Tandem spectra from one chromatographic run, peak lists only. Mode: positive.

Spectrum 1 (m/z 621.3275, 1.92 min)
116.071; 4 / 120.081; 5 / 126.055; 6 / 129.102; 4 / 169.134; 6 / 187.108; 12 / 195.113; 11 / 197.128; 7 / 207.124; 4 / 213.123; 54 / 235.119; 19 / 244.166; 8 / 245.113; 11 / 265.155; 25 / 310.176; 38 / 344.182; 5 / 346.161; 6 / 350.182; 9 / 377.182; 5 / 407.229; 100 / 408.232; 14 / 458.308; 5.

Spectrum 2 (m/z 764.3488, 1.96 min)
129.102; 7 / 150.055; 14 / 151.063; 10 / 157.097; 7 / 183.149; 39 / 185.092; 8 / 203.139; 8 / 211.144; 50 / 214.053; 47 / 231.080; 8 / 245.113; 9 / 249.090; 100 / 265.155; 7 / 300.192; 73 / 326.171; 9 / 350.138; 12 / 401.168; 9 / 429.144; 9 / 447.154; 31 / 465.165; 60 / 657.291; 9 / 675.302; 17.

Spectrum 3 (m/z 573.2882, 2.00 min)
129.102; 5 / 143.118; 5 / 185.165; 5 / 187.071; 8 / 187.108; 3 / 199.108; 6 / 213.160; 6 / 217.118; 100 / 218.122; 5 / 227.102; 6 / 229.155; 4 / 244.093; 32 / 255.134; 5 / 311.171; 5 / 312.155; 4 / 328.186; 5 / 329.182; 19 / 358.198; 6.

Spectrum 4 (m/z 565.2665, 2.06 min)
120.081; 65 / 133.061; 79 / 136.076; 11 / 155.081; 12 / 205.097; 9 / 230.077; 9 / 233.165; 100 / 248.088; 18 / 261.159; 41 / 270.072; 14 / 287.098; 24 / 288.108; 96 / 305.108; 18 / 305.134; 16 / 318.181; 14 / 320.124; 31 / 404.203; 86 / 405.207; 11 / 432.198; 17 / 433.207; 13 / 435.150; 11 / 452.177; 23.

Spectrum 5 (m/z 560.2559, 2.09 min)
129.102; 15 / 148.060; 20 / 173.128; 50 / 185.092; 7 / 185.165; 35 / 199.107; 12 / 201.123; 85 / 213.087; 9 / 213.160; 42 / 217.082; 11 / 229.155; 100 / 241.118; 13 / 243.134; 31 / 247.129; 18 / 296.197; 46 / 314.207; 27 / 317.218; 16 / 332.109; 7 / 344.181; 17 / 348.176; 9 / 367.270; 10 / 395.265; 12.

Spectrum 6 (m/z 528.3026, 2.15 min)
120.081; 3 / 136.076; 8 / 183.149; 4 / 185.092; 11 / 187.108; 100 / 188.111; 4 / 199.180; 15 / 211.144; 5 / 213.087; 15 / 215.139; 4 / 217.118; 5 / 219.113; 4 / 227.175; 10 / 231.097; 4 / 244.129; 6 / 284.124; 6 / 302.134; 39 / 311.123; 5 / 342.202; 8.

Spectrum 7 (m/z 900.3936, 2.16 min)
213.087; 47 / 230.113; 9 / 245.113; 60 / 260.088; 8 / 298.176; 7 / 326.171; 47 / 331.125; 18 / 358.197; 11 / 369.213; 7 / 397.208; 22 / 399.187; 13 / 444.209; 10 / 484.240; 7 / 498.219; 6 / 525.194; 11 / 543.204; 11 / 570.277; 15 / 585.252; 6 / 628.293; 8 / 638.278; 21 / 656.288; 100 / 657.291; 16.

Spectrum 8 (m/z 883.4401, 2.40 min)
141.102; 11 / 169.097; 34 / 183.149; 33 / 201.087; 9 / 211.144; 46 / 215.139; 9 / 243.134; 13 / 247.129; 16 / 270.145; 7 / 298.140; 91 / 299.143; 6 / 302.150; 9 / 344.181; 100 / 345.185; 6 / 395.192; 7 / 411.224; 8 / 473.224; 7 / 480.281; 6 / 508.276; 12 / 540.266; 18 / 641.314; 44 / 642.318; 7.

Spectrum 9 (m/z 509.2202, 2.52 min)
120.081; 100 / 136.076; 6 / 166.086; 37 / 182.081; 5 / 183.113; 9 / 187.108; 13 / 200.139; 19 / 201.123; 12 / 215.103; 12 / 228.134; 14 / 229.118; 23 / 235.108; 19 / 235.144; 6 / 245.077; 6 / 247.111; 12 / 247.129; 8 / 263.102; 18 / 263.139; 47 / 277.118; 7 / 281.113; 39 / 295.165; 6 / 327.202; 8.

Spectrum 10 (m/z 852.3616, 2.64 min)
102.055; 5 / 136.076; 5 / 185.092; 5 / 189.087; 4 / 199.071; 18 / 213.087; 8 / 217.082; 19 / 229.155; 100 / 230.158; 5 / 245.077; 6 / 247.108; 9 / 265.118; 23 / 275.103; 11 / 293.113; 9 / 314.098; 12 / 332.109; 33 / 344.124; 6 / 344.182; 17 / 362.135; 18 / 473.167; 11 / 570.183; 4 / 588.194; 6.

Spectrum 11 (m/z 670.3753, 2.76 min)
169.097; 7 / 183.113; 6 / 186.124; 7 / 197.128; 5 / 201.123; 19 / 213.087; 5 / 214.119; 15 / 215.139; 35 / 228.134; 18 / 229.118; 59 / 229.155; 100 / 230.158; 6 / 309.144; 9 / 325.150; 5 / 325.187; 7 / 326.171; 12 / 328.187; 16 / 330.166; 8 / 343.161; 17 / 343.197; 15 / 397.208; 5 / 442.229; 11.

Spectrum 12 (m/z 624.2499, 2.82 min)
120.081; 10 / 175.087; 3 / 193.097; 3 / 201.123; 40 / 207.113; 6 / 217.097; 3 / 221.092; 4 / 229.118; 26 / 235.108; 96 / 236.111; 5 / 245.092; 5 / 247.129; 14 / 263.102; 66 / 264.106; 4 / 288.134; 3 / 306.145; 8 / 360.119; 11 / 378.129; 100 / 379.133; 11 / 404.181; 3.

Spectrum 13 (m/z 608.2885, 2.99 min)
120.081; 8 / 133.086; 5 / 182.081; 7 / 185.165; 15 / 187.108; 46 / 213.160; 14 / 215.103; 100 / 216.106; 4 / 229.118; 6 / 231.113; 12 / 235.107; 5 / 245.113; 8 / 246.117; 4 / 249.123; 8 / 259.107; 22 / 263.102; 8 / 269.149; 12 / 295.165; 17 / 314.171; 63 / 374.134; 30 / 392.145; 11 / 445.208; 4.

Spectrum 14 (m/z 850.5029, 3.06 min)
169.133; 9 / 183.149; 5 / 197.128; 5 / 211.144; 11 / 217.118; 100 / 226.118; 4 / 226.155; 4 / 229.155; 5 / 254.150; 4 / 297.192; 13 / 310.212; 6 / 325.187; 17 / 379.233; 8 / 381.249; 5 / 396.260; 12 / 424.255; 10 / 427.255; 28 / 464.287; 5 / 492.317; 7 / 535.323; 6 / 606.397; 12 / 634.392; 19.

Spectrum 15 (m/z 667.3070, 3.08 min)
120.081; 21 / 127.086; 9 / 155.081; 18 / 191.118; 12 / 219.113; 12 / 227.103; 3 / 245.113; 100 / 246.117; 5 / 276.134; 4 / 284.124; 4 / 302.134; 33 / 380.160; 5 / 449.203; 9.

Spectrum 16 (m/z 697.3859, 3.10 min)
120.081; 4 / 155.081; 8 / 197.128; 5 / 202.082; 4 / 211.144; 5 / 213.160; 5 / 217.118; 6 / 227.103; 5 / 229.155; 81 / 230.114; 6 / 230.158; 5 / 252.134; 4 / 263.118; 21 / 286.176; 24 / 297.156; 6 / 315.166; 12 / 337.224; 5 / 361.095; 11 / 365.218; 5 / 383.229; 100 / 384.232; 10 / 600.246; 6.

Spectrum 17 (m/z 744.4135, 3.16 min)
129.102; 11 / 157.097; 14 / 185.165; 22 / 201.123; 26 / 213.160; 33 / 229.118; 17 / 261.144; 14 / 272.124; 88 / 326.171; 11 / 328.186; 19 / 340.186; 7 / 357.213; 60 / 371.192; 26 / 382.233; 7 / 385.208; 100 / 386.211; 8 / 438.271; 11 / 439.254; 15 / 456.281; 33 / 484.276; 41 / 498.292; 12 / 526.287; 16.

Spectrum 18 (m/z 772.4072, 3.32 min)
169.097; 7 / 173.128; 9 / 183.149; 6 / 187.108; 10 / 201.123; 14 / 211.144; 9 / 213.087; 9 / 229.155; 100 / 230.158; 6 / 243.134; 10 / 282.181; 29 / 294.181; 7 / 328.223; 6 / 330.166; 7 / 344.181; 23 / 358.161; 30 / 413.166; 6 / 427.182; 7 / 429.234; 7 / 445.193; 16 / 526.251; 6 / 544.261; 14.

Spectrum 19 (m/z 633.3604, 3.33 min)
125.071; 4 / 136.076; 9 / 159.092; 4 / 193.097; 14 / 203.102; 4 / 215.103; 5 / 221.092; 34 / 229.155; 100 / 230.158; 6 / 235.107; 5 / 256.144; 20 / 284.139; 41 / 286.155; 4 / 289.154; 11 / 292.129; 4 / 300.192; 8 / 302.150; 6 / 334.176; 61 / 335.179; 6 / 377.218; 4 / 399.203; 6 / 405.214; 5.

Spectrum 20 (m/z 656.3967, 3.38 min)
173.128; 36 / 183.149; 7 / 200.139; 7 / 201.123; 40 / 212.103; 5 / 228.134; 24 / 229.155; 100 / 230.158; 5 / 242.150; 7 / 243.134; 6 / 260.160; 6 / 267.134; 5 / 296.197; 5 / 309.144; 8 / 314.207; 15 / 325.187; 7 / 326.171; 11 / 339.202; 5 / 343.198; 17 / 383.229; 7 / 428.250; 6 / 471.301; 6.

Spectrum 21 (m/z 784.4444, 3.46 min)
185.092; 10 / 185.165; 47 / 213.087; 51 / 213.160; 46 / 229.118; 4 / 231.097; 4 / 247.129; 12 / 326.171; 5 / 326.244; 4 / 328.114; 15 / 342.202; 5 / 344.181; 100 / 345.185; 9 / 441.198; 4 / 441.271; 10 / 459.208; 18.

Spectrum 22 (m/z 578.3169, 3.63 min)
136.076; 6 / 143.118; 8 / 166.086; 6 / 171.113; 8 / 199.180; 4 / 201.123; 4 / 205.097; 12 / 215.139; 8 / 227.175; 3 / 229.118; 4 / 231.112; 4 / 239.175; 3 / 242.150; 4 / 243.134; 15 / 249.160; 6 / 276.134; 5 / 277.118; 18 / 284.197; 8 / 296.197; 4 / 300.155; 4 / 302.150; 100 / 303.153; 10.

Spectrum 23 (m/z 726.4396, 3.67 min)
155.081; 22 / 171.113; 4 / 183.149; 7 / 185.165; 6 / 211.144; 8 / 213.160; 17 / 240.170; 5 / 243.134; 5 / 247.129; 11 / 268.165; 37 / 304.150; 6 / 340.187; 5 / 353.254; 4 / 381.249; 5 / 383.192; 3 / 399.260; 4 / 401.203; 100 / 402.206; 7 / 471.281; 10 / 480.318; 4 / 514.287; 16.

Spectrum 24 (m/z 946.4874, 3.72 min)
166.086; 13 / 199.180; 18 / 227.175; 14 / 229.118; 14 / 263.139; 100 / 272.124; 57 / 286.140; 41 / 300.155; 17 / 340.186; 17 / 357.213; 46 / 371.229; 14 / 385.208; 50 / 399.223; 41 / 440.177; 19 / 454.193; 15 / 458.187; 18 / 469.229; 16 / 470.297; 19 / 553.261; 19 / 571.271; 36 / 585.288; 17 / 666.345; 14.

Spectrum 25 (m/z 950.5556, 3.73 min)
183.149; 5 / 211.144; 7 / 284.160; 5 / 294.181; 11 / 407.265; 9 / 457.265; 3 / 554.318; 100 / 555.321; 14 / 764.455; 7.

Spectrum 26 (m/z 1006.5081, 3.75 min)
136.076; 13 / 233.128; 43 / 245.186; 13 / 254.149; 8 / 261.123; 100 / 262.127; 6 / 332.159; 6 / 344.145; 12 / 374.207; 46 / 376.150; 22 / 445.244; 8 / 484.204; 8 / 489.235; 10 / 491.177; 8 / 502.214; 14 / 505.302; 39 / 570.278; 8 / 604.262; 8 / 620.255; 6 / 744.319; 12 / 762.330; 28 / 875.413; 12.

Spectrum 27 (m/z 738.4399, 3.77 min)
143.118; 12 / 171.113; 14 / 183.149; 17 / 211.144; 10 / 227.102; 10 / 229.155; 100 / 230.158; 5 / 239.175; 5 / 268.165; 3 / 300.155; 4 / 368.218; 15 / 379.198; 3 / 397.208; 8 / 439.291; 10 / 482.297; 7 / 510.292; 9.

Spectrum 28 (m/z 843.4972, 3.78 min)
120.081; 3 / 171.113; 5 / 225.160; 4 / 245.128; 5 / 270.181; 11 / 279.134; 4 / 342.182; 4 / 364.186; 11 / 367.234; 4 / 461.239; 100 / 462.242; 12.

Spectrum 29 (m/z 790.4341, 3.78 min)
183.149; 75 / 211.144; 100 / 213.087; 10 / 279.170; 21 / 300.119; 10 / 302.134; 13 / 310.212; 10 / 324.228; 49 / 326.171; 27 / 370.197; 18 / 395.192; 12 / 399.187; 32 / 413.203; 22 / 415.219; 10 / 423.296; 11 / 484.276; 23 / 489.307; 17 / 494.261; 13 / 512.271; 54 / 526.287; 11 / 607.345; 11 / 625.355; 20.

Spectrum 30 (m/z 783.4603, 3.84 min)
143.118; 5 / 155.081; 17 / 171.113; 11 / 225.160; 14 / 240.170; 3 / 247.129; 9 / 268.165; 35 / 270.181; 43 / 304.150; 4 / 383.192; 4 / 401.203; 100 / 402.206; 9 / 438.272; 4 / 514.286; 9 / 537.339; 5.

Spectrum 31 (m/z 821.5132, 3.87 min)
183.149; 5 / 211.144; 6 / 263.139; 24 / 284.160; 5 / 294.181; 7 / 328.223; 5 / 425.276; 100 / 426.279; 10 / 447.223; 4 / 635.411; 6.

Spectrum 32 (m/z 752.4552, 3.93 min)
169.133; 38 / 197.128; 100 / 198.132; 6 / 211.144; 8 / 214.155; 10 / 215.103; 6 / 226.119; 9 / 229.155; 78 / 282.217; 8 / 284.197; 10 / 310.212; 68 / 312.155; 34 / 342.239; 21 / 357.213; 17 / 379.234; 9 / 383.229; 12 / 411.224; 45 / 412.227; 6 / 425.239; 50 / 496.313; 22 / 524.307; 20 / 538.359; 9.

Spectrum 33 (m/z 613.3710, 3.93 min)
120.081; 7 / 157.133; 3 / 159.092; 3 / 171.149; 5 / 185.165; 3 / 199.144; 13 / 205.097; 9 / 213.160; 8 / 258.160; 4 / 302.150; 100 / 303.153; 11 / 415.234; 6.

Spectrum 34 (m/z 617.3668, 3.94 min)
143.118; 4 / 157.134; 4 / 159.092; 4 / 185.128; 10 / 229.155; 15 / 242.150; 44 / 263.139; 100 / 264.142; 6 / 274.118; 5 / 276.134; 8 / 277.155; 3 / 327.239; 19.

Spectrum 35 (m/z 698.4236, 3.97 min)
169.097; 4 / 185.165; 8 / 205.097; 8 / 213.160; 23 / 284.197; 5 / 302.150; 100 / 303.153; 8 / 326.243; 22 / 373.187; 7 / 397.281; 3 / 498.249; 9 / 580.255; 8 / 681.339; 4.

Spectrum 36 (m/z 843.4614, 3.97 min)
155.082; 38 / 172.108; 17 / 215.139; 100 / 216.142; 5 / 226.155; 26 / 235.108; 13 / 254.150; 59 / 263.103; 30 / 317.149; 7 / 323.171; 8 / 351.166; 9 / 367.234; 5 / 369.177; 45 / 370.179; 5 / 376.187; 13 / 464.250; 6 / 468.282; 26 / 488.250; 6 / 516.245; 17 / 530.261; 8 / 601.334; 28 / 629.330; 10.

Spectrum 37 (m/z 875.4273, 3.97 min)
136.076; 4 / 199.108; 7 / 205.097; 7 / 211.144; 3 / 227.103; 54 / 244.129; 11 / 302.150; 100 / 303.153; 5 / 312.192; 4 / 340.187; 46 / 411.224; 13 / 415.234; 11 / 461.203; 9 / 529.266; 3 / 546.292; 17 / 574.287; 7 / 641.328; 6.

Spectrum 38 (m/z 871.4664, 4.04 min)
155.081; 11 / 172.108; 6 / 229.093; 8 / 263.139; 100 / 264.143; 5 / 268.165; 18 / 297.155; 6 / 314.182; 21 / 342.177; 8 / 360.191; 9 / 376.223; 5 / 410.239; 5 / 468.256; 8 / 478.241; 23 / 496.251; 16 / 530.297; 47 / 531.300; 7 / 581.340; 51 / 582.342; 7 / 591.325; 13 / 609.335; 30 / 610.338; 4.

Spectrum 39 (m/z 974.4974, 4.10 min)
136.076; 14 / 205.097; 7 / 227.103; 53 / 244.129; 10 / 261.123; 7 / 302.150; 100 / 312.192; 7 / 340.186; 71 / 390.166; 11 / 411.224; 7 / 411.260; 8 / 415.233; 17 / 439.254; 13 / 475.255; 7 / 482.297; 7 / 510.292; 27 / 560.270; 10 / 574.287; 15 / 628.335; 8 / 641.328; 12 / 645.361; 15 / 673.357; 16.

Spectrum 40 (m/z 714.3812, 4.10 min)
143.118; 20 / 171.113; 34 / 197.128; 3 / 205.097; 8 / 263.139; 10 / 300.155; 28 / 302.150; 100 / 303.153; 9 / 339.166; 11.

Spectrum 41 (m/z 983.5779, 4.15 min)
183.149; 38 / 211.144; 41 / 240.134; 6 / 243.134; 43 / 261.144; 21 / 312.191; 7 / 339.202; 15 / 340.187; 38 / 386.240; 9 / 396.224; 21 / 411.259; 6 / 414.235; 15 / 438.271; 6 / 450.271; 10 / 453.270; 6 / 467.298; 11 / 468.278; 7 / 471.281; 100 / 472.286; 10 / 485.309; 14 / 495.292; 22 / 513.304; 5.

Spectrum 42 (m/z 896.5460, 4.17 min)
155.081; 14 / 171.113; 4 / 239.175; 3 / 247.129; 8 / 268.165; 24 / 270.181; 23 / 284.197; 13 / 304.150; 4 / 338.244; 4 / 352.259; 5 / 353.254; 4 / 355.270; 13 / 369.286; 6 / 381.249; 5 / 383.265; 31 / 397.281; 5 / 401.203; 100 / 402.206; 7 / 451.327; 7 / 468.354; 8 / 496.350; 4 / 514.287; 16.

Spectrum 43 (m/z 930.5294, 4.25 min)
101.071; 5 / 187.108; 4 / 198.123; 4 / 213.160; 4 / 215.103; 16 / 226.119; 49 / 242.150; 8 / 243.134; 6 / 245.128; 4 / 260.161; 12 / 283.165; 4 / 328.187; 58 / 329.189; 4 / 340.186; 13 / 357.213; 100 / 358.217; 6 / 362.171; 7 / 373.187; 4 / 427.255; 27 / 433.244; 4 / 461.238; 4 / 504.281; 21.

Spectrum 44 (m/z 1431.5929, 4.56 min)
128.071; 21 / 272.124; 21 / 301.151; 9 / 329.148; 27 / 341.145; 16 / 358.172; 86 / 390.198; 39 / 412.182; 12 / 429.209; 75 / 456.208; 16 / 483.221; 14 / 484.204; 100 / 500.246; 10 / 501.230; 58 / 518.257; 51 / 555.241; 52 / 572.267; 66 / 661.315; 85 / 669.272; 31 / 686.298; 20 / 757.335; 17 / 846.382; 29.

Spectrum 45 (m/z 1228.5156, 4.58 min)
128.070; 22 / 144.065; 15 / 185.092; 13 / 272.124; 19 / 329.148; 34 / 341.146; 18 / 358.172; 100 / 367.161; 13 / 390.198; 37 / 429.209; 85 / 456.208; 19 / 483.220; 24 / 484.203; 97 / 501.230; 69 / 518.256; 47 / 555.241; 60 / 572.267; 59 / 644.288; 13 / 661.315; 77 / 669.273; 29 / 686.299; 21 / 846.382; 23.

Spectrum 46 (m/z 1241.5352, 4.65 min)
128.070; 9 / 272.124; 8 / 319.161; 22 / 329.147; 19 / 341.145; 13 / 358.172; 39 / 385.172; 5 / 430.193; 6 / 447.220; 31 / 456.208; 5 / 466.192; 6 / 483.218; 9 / 484.204; 66 / 501.230; 38 / 514.214; 5 / 572.270; 4 / 573.250; 8 / 590.278; 100 / 591.280; 6 / 669.273; 16 / 686.299; 14 / 775.346; 31.

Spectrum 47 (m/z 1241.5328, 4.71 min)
128.070; 7 / 272.124; 8 / 319.161; 23 / 329.147; 23 / 341.145; 11 / 358.172; 50 / 385.171; 6 / 429.208; 7 / 430.190; 5 / 447.220; 33 / 466.193; 6 / 483.219; 9 / 484.204; 63 / 485.207; 6 / 501.230; 41 / 514.214; 5 / 573.252; 7 / 590.278; 100 / 591.279; 7 / 669.272; 19 / 686.299; 10 / 775.346; 30.

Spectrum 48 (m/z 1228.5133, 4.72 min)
128.070; 20 / 272.124; 23 / 329.148; 31 / 341.145; 18 / 358.172; 99 / 367.161; 13 / 390.198; 42 / 412.183; 11 / 429.209; 80 / 456.209; 17 / 483.219; 19 / 484.203; 100 / 501.230; 74 / 518.256; 52 / 555.241; 50 / 572.267; 64 / 661.315; 89 / 669.272; 29 / 686.299; 21 / 740.310; 11 / 757.336; 14 / 846.383; 23.

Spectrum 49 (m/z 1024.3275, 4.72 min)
128.070; 16 / 144.065; 15 / 272.124; 19 / 329.148; 34 / 341.146; 20 / 358.172; 100 / 367.162; 14 / 390.198; 42 / 429.209; 77 / 456.209; 19 / 483.219; 20 / 484.204; 97 / 501.230; 74 / 518.257; 48 / 555.241; 46 / 572.267; 62 / 661.315; 75 / 662.317; 13 / 669.273; 22 / 686.300; 19 / 757.335; 12 / 846.383; 18.

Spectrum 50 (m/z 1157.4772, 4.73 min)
128.070; 12 / 144.065; 8 / 272.124; 15 / 301.137; 8 / 319.161; 35 / 329.147; 40 / 341.145; 18 / 358.172; 69 / 385.171; 12 / 430.193; 10 / 447.219; 43 / 456.208; 9 / 466.193; 9 / 483.219; 12 / 484.203; 94 / 501.230; 56 / 573.250; 14 / 590.278; 100 / 591.280; 11 / 669.272; 19 / 686.299; 11 / 775.346; 23.

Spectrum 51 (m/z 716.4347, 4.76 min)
130.065; 5 / 159.092; 11 / 169.097; 8 / 187.108; 99 / 201.123; 9 / 217.155; 38 / 255.149; 14 / 272.175; 61 / 273.179; 6 / 283.144; 5 / 300.171; 100 / 301.173; 9 / 318.202; 75 / 319.205; 7 / 371.264; 4 / 382.213; 4 / 399.238; 15 / 399.261; 9 / 417.270; 7 / 482.275; 7 / 567.330; 5 / 716.435; 11.

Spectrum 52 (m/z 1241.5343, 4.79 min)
128.070; 11 / 144.065; 6 / 272.124; 13 / 319.161; 29 / 329.147; 31 / 341.145; 15 / 358.172; 57 / 385.171; 7 / 429.207; 6 / 430.193; 7 / 447.220; 44 / 466.193; 7 / 483.220; 11 / 484.203; 82 / 501.230; 51 / 514.214; 6 / 573.250; 14 / 590.278; 100 / 591.280; 9 / 669.273; 18 / 686.299; 12 / 775.346; 32.

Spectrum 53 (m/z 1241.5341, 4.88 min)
128.070; 9 / 144.065; 6 / 272.124; 12 / 319.161; 29 / 329.147; 30 / 341.145; 13 / 358.172; 57 / 385.172; 9 / 429.209; 6 / 430.193; 8 / 447.219; 40 / 466.193; 7 / 483.220; 13 / 484.203; 79 / 501.230; 45 / 514.213; 7 / 573.251; 12 / 590.278; 100 / 591.280; 8 / 669.272; 17 / 686.298; 12 / 775.346; 26.

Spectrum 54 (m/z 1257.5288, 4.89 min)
128.071; 9 / 272.124; 13 / 301.138; 8 / 319.161; 27 / 329.147; 24 / 341.146; 13 / 358.172; 51 / 385.173; 10 / 430.194; 7 / 447.219; 35 / 456.209; 6 / 466.193; 5 / 483.219; 7 / 484.204; 67 / 485.207; 5 / 501.230; 44 / 573.252; 10 / 590.278; 100 / 591.280; 6 / 669.272; 16 / 686.300; 14 / 775.346; 27.

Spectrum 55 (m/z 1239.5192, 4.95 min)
128.070; 12 / 272.124; 14 / 301.137; 7 / 319.161; 29 / 329.147; 34 / 341.145; 16 / 358.172; 62 / 385.171; 10 / 430.193; 8 / 447.219; 41 / 456.209; 8 / 466.192; 7 / 483.220; 11 / 484.203; 86 / 501.230; 51 / 514.213; 6 / 573.250; 12 / 590.278; 100 / 591.280; 8 / 669.272; 16 / 686.299; 12 / 775.346; 27.

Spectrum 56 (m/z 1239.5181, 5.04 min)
128.070; 10 / 144.065; 8 / 272.123; 16 / 319.161; 27 / 329.147; 27 / 341.145; 13 / 358.172; 66 / 385.171; 7 / 430.192; 7 / 447.220; 46 / 456.210; 7 / 466.193; 9 / 483.221; 13 / 484.204; 82 / 501.230; 48 / 514.212; 7 / 573.253; 13 / 590.278; 100 / 591.279; 8 / 669.272; 16 / 686.299; 10 / 775.348; 23.

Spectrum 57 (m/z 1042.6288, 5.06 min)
239.175; 13 / 258.123; 24 / 327.239; 17 / 338.243; 17 / 355.234; 24 / 371.207; 37 / 409.281; 15 / 426.270; 24 / 426.306; 14 / 428.229; 14 / 454.302; 15 / 470.275; 28 / 497.344; 27 / 525.339; 18 / 541.311; 24 / 595.358; 17 / 640.381; 24 / 654.395; 14 / 711.416; 18 / 824.502; 26 / 923.569; 34 / 1042.630; 100.

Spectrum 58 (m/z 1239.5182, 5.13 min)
128.070; 11 / 144.065; 7 / 185.092; 9 / 272.124; 15 / 319.161; 37 / 329.147; 35 / 341.145; 17 / 358.172; 67 / 385.171; 11 / 430.192; 13 / 447.220; 42 / 456.208; 7 / 483.220; 13 / 484.203; 91 / 485.207; 7 / 501.230; 53 / 573.250; 12 / 590.278; 100 / 591.281; 10 / 669.272; 20 / 686.299; 15 / 775.346; 28.

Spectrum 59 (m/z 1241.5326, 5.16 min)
128.070; 10 / 272.124; 13 / 319.161; 32 / 329.147; 31 / 341.145; 17 / 358.172; 62 / 385.171; 8 / 430.192; 8 / 447.219; 40 / 456.209; 7 / 483.220; 11 / 484.203; 80 / 485.206; 14 / 501.230; 48 / 502.234; 7 / 573.251; 13 / 590.278; 100 / 591.281; 17 / 669.272; 19 / 686.299; 11 / 775.346; 30 / 776.351; 7.

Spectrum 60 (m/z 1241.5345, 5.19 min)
128.070; 9 / 272.124; 10 / 312.119; 6 / 319.161; 27 / 329.147; 30 / 341.145; 13 / 358.172; 55 / 385.172; 9 / 430.192; 8 / 447.220; 39 / 456.209; 6 / 466.193; 7 / 483.220; 11 / 484.203; 76 / 501.230; 52 / 514.215; 6 / 573.251; 10 / 590.278; 100 / 591.281; 10 / 669.272; 16 / 686.299; 13 / 775.346; 27.

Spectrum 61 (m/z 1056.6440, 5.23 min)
239.175; 13 / 270.181; 8 / 324.228; 8 / 341.254; 15 / 357.193; 9 / 369.249; 18 / 371.207; 16 / 423.295; 8 / 440.287; 14 / 440.322; 10 / 442.281; 8 / 468.318; 11 / 470.276; 19 / 511.359; 11 / 539.354; 9 / 541.312; 10 / 640.381; 11 / 725.434; 10 / 739.446; 10 / 838.514; 20 / 937.586; 29 / 1056.644; 100.

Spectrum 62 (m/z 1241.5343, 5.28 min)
128.071; 7 / 185.092; 6 / 272.124; 12 / 319.161; 27 / 329.147; 25 / 341.145; 13 / 358.172; 46 / 385.172; 12 / 429.209; 5 / 430.193; 7 / 447.220; 40 / 456.207; 5 / 483.219; 13 / 484.203; 79 / 485.206; 8 / 501.230; 46 / 573.249; 9 / 590.278; 100 / 591.282; 10 / 669.274; 15 / 686.299; 10 / 775.347; 23.

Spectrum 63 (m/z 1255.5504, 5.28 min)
128.071; 9 / 144.065; 5 / 272.124; 11 / 301.137; 7 / 319.161; 21 / 329.147; 23 / 341.145; 10 / 358.172; 45 / 385.171; 6 / 429.209; 5 / 430.192; 7 / 447.220; 34 / 483.220; 11 / 484.204; 75 / 501.230; 44 / 514.214; 6 / 573.250; 10 / 590.278; 100 / 591.281; 10 / 669.272; 20 / 686.299; 12 / 775.346; 31.

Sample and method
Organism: Streptomyces sp.
Acquired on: Q Exactive
Study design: Culture extracts of about 100 Streptomyces strains grown on ISP-2 agar medium were profiled by untargeted LC-MS/MS to expand public MS/MS data on actinomycete natural products. The design is a survey of many strains, with no treatment comparison.
Time: 14 days
Extract: methanol
Method: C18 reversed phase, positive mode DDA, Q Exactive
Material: culture extract
Medium: ISP-2 agar
Data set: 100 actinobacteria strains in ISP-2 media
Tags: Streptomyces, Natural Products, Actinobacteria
